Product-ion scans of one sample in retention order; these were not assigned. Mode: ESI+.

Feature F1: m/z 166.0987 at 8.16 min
# mass	intensity
107.073	9
108.042	9
123.077	7
124.085	100
125.069	20
148.087	8
149.119	6

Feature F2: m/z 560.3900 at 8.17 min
# mass	intensity
320.871	6
448.271	15
449.149	2
449.263	5
495.383	7
560.388	100

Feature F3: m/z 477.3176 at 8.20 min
# mass	intensity
365.194	3
477.312	100

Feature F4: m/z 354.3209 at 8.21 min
# mass	intensity
99.060	15
103.063	8
111.068	14
147.085	15
163.115	15
251.271	14
259.208	8
295.040	13
313.291	12
331.308	61
354.322	100

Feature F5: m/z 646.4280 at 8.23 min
# mass	intensity
244.135	5
262.142	6
297.789	2
305.175	4
316.149	4
340.936	3
362.154	11
413.247	6
526.374	10
526.387	14
579.665	4
646.434	100

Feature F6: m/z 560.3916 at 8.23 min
# mass	intensity
218.117	7
226.149	4
236.132	11
305.182	5
388.250	7
448.274	6
452.117	2
500.357	7
500.441	5
560.394	100

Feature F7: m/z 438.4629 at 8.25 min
# mass	intensity
149.027	12
303.043	20
306.044	12
438.463	100

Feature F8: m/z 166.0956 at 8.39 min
# mass	intensity
99.090	3
124.087	83
125.081	3
149.088	3
166.099	100

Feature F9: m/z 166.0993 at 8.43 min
# mass	intensity
124.085	74
125.079	22
138.108	4
142.967	4
148.092	6
149.088	4
166.099	100

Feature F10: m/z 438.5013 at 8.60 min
# mass	intensity
195.981	29
438.502	100

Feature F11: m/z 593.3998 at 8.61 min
# mass	intensity
421.255	12
533.382	24
588.114	5
593.398	100

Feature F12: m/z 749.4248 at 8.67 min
# mass	intensity
107.048	11
163.111	32
213.096	11
323.197	13
415.174	100
416.015	8
471.235	82
527.293	87
528.297	12
563.222	21
571.599	8
581.230	52
619.329	9
731.399	26

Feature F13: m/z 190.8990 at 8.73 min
# mass	intensity
133.082	100
174.066	54
178.902	21

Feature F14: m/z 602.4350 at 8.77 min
# mass	intensity
205.130	11
483.368	10
490.303	13
490.378	11
491.316	6
602.437	100

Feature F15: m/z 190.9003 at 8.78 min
# mass	intensity
190.134	10
190.899	35
191.033	47
191.056	16
191.091	100
191.122	17
191.155	19

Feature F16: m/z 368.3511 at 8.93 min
# mass	intensity
116.123	6
144.120	4
282.312	100
282.788	3
287.889	7
298.307	6
308.330	5
312.171	5
312.315	6
326.340	49
368.356	99

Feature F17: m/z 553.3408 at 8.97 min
# mass	intensity
210.017	12
497.284	100
497.435	5

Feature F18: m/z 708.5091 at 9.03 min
# mass	intensity
327.074	35
383.142	32
439.201	27
495.262	82
551.328	24
551.450	6
552.324	15
607.390	56
663.394	7
663.451	100
663.666	5
664.448	12
664.536	8
708.510	59

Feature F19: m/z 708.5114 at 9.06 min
# mass	intensity
327.073	52
383.140	40
420.145	8
439.199	100
439.265	8
495.264	96
551.323	73
552.348	8
607.393	72
663.451	64
663.471	76
663.597	13
664.458	34
708.505	99

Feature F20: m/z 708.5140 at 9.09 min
# mass	intensity
327.077	42
327.110	13
328.095	5
383.143	41
439.202	48
488.204	4
495.268	100
496.281	11
551.335	43
607.392	46
663.458	55
663.552	6
664.471	16
708.511	53

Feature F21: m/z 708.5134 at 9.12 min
# mass	intensity
233.012	10
251.049	6
263.045	13
307.107	13
327.077	31
363.184	7
383.143	21
439.201	41
495.261	100
551.334	33
607.387	51
663.455	59
663.472	48
664.476	15

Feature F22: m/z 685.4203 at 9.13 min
# mass	intensity
150.066	100
498.421	98

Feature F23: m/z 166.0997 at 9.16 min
# mass	intensity
107.063	3
124.088	44
124.149	2
125.074	9
125.095	3
149.071	2
149.103	1
166.098	100

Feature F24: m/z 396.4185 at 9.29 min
# mass	intensity
172.172	3
173.118	5
200.204	3
228.232	4
284.288	14
284.868	2
339.931	2
396.420	100

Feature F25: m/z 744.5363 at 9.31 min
# mass	intensity
416.272	17
460.265	12
607.400	22
684.525	20
684.561	17
744.534	100

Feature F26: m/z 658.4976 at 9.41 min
# mass	intensity
227.103	2
435.245	9
546.366	28
658.498	100
658.506	86

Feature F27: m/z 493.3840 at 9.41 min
# mass	intensity
183.210	17
269.143	29
381.263	94
488.671	33
493.386	100

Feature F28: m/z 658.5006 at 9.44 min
# mass	intensity
434.243	5
546.364	10
566.298	8
623.413	8
643.960	7
655.218	2
658.495	100

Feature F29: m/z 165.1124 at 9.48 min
# mass	intensity
84.053	10
85.900	13
107.056	10
122.084	12
124.091	8
125.070	12
148.083	33
155.163	2
165.111	100

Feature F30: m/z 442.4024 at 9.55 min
# mass	intensity
258.192	28
426.364	22
442.396	100

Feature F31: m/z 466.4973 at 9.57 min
# mass	intensity
228.235	6
242.247	14
466.499	100

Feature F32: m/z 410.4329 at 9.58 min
# mass	intensity
198.085	12
410.433	100

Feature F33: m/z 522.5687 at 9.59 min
# mass	intensity
522.577	100
522.584	86

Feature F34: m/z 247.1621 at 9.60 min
# mass	intensity
107.059	3
124.086	100
124.113	3
165.113	6
189.113	10
206.134	4
230.149	6
247.164	19

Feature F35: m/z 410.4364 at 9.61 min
# mass	intensity
407.393	18
408.055	6
410.432	100

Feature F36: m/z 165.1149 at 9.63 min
# mass	intensity
148.088	24
165.112	100

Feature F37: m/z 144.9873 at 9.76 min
# mass	intensity
103.956	11
121.967	100
131.960	11
144.984	66

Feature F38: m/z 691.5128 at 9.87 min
# mass	intensity
679.837	15
691.505	100

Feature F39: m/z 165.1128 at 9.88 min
# mass	intensity
83.057	7
123.093	7
124.087	14
130.963	5
148.087	15
165.111	100

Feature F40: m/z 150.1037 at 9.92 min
# mass	intensity
107.619	12
127.177	3
128.765	4
150.102	100

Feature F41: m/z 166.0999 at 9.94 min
# mass	intensity
81.058	6
84.042	7
107.136	5
124.086	100
125.073	13
125.082	19
125.087	12
148.929	4
149.082	11

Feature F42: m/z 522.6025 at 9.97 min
# mass	intensity
256.270	100
521.081	25

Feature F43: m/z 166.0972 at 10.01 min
# mass	intensity
72.082	5
124.085	58
155.965	3
166.095	100

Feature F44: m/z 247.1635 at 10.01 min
# mass	intensity
124.084	100
125.085	8
126.087	4
148.082	9
159.953	4
165.110	9
189.125	5
206.140	15
230.138	5
247.161	24

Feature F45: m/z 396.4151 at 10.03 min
# mass	intensity
226.943	100
284.302	45
306.305	72
378.430	58
393.938	38

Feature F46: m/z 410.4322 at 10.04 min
# mass	intensity
158.153	24
159.174	4
184.889	26
278.944	13
410.426	100

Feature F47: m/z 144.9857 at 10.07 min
# mass	intensity
103.954	12
116.037	3
121.967	100
131.962	23

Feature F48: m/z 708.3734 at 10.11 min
# mass	intensity
235.793	13
327.019	43
330.148	7
383.065	22
384.067	10
439.119	34
495.180	40
497.452	4
499.609	6
551.235	36
555.571	6
607.301	14
663.330	100
664.327	21

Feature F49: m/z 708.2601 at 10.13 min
# mass	intensity
250.955	29
326.961	43
383.008	28
439.045	80
495.089	100
496.085	24
551.139	71
552.136	16
607.177	86
608.178	21
663.219	81
663.298	8
664.234	16
708.258	53

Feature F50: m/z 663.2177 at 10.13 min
# mass	intensity
250.952	9
326.956	41
363.042	5
383.005	33
439.048	49
440.035	5
445.870	4
495.089	100
496.102	15
551.130	70
599.859	6
607.169	59
608.170	18
663.225	74

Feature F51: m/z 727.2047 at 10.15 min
# mass	intensity
677.026	3
685.163	9
685.178	16
685.193	11
686.193	100
686.440	4
687.203	15
727.210	4

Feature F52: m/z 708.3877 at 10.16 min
# mass	intensity
327.015	29
373.964	4
383.072	33
439.128	52
440.129	8
495.178	100
496.178	11
551.231	66
552.221	8
607.284	55
608.127	4
663.336	83
664.342	12
708.381	44

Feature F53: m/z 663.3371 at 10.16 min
# mass	intensity
250.997	18
326.824	8
327.021	62
383.077	79
438.123	6
439.081	8
439.125	42
495.178	100
496.177	23
551.225	57
552.238	7
607.284	58
608.283	13
663.338	76

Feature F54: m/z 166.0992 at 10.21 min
# mass	intensity
84.046	4
99.132	3
108.043	5
124.087	64
125.082	4
128.169	4
132.092	4
149.079	4
166.101	100

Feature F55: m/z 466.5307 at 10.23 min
# mass	intensity
342.896	100
448.439	100

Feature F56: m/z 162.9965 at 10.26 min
# mass	intensity
104.926	27
134.996	51
162.995	100

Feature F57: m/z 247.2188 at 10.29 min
# mass	intensity
109.099	9
124.112	100
148.118	8
165.152	12
189.153	17
230.185	7

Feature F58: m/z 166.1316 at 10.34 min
# mass	intensity
107.071	5
110.081	3
114.867	3
124.111	46
124.141	4
124.980	3
125.103	23
142.040	3
148.117	5
166.129	100

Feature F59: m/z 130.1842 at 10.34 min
# mass	intensity
88.079	100

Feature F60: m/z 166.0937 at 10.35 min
# mass	intensity
110.083	7
124.086	100
125.012	9
125.081	12
147.162	7
148.080	4

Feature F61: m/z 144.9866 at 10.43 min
# mass	intensity
77.895	3
86.042	3
103.956	18
121.965	100
131.962	13
131.978	5

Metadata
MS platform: Maxis II qTOF
Run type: blank
Method: Maxis II qTOF
Dataset: Rosmarinus officinalis - Rosemary plant - 3D molecular cartography
Keywords: Rosmary, 3d molecular cartography
Accession: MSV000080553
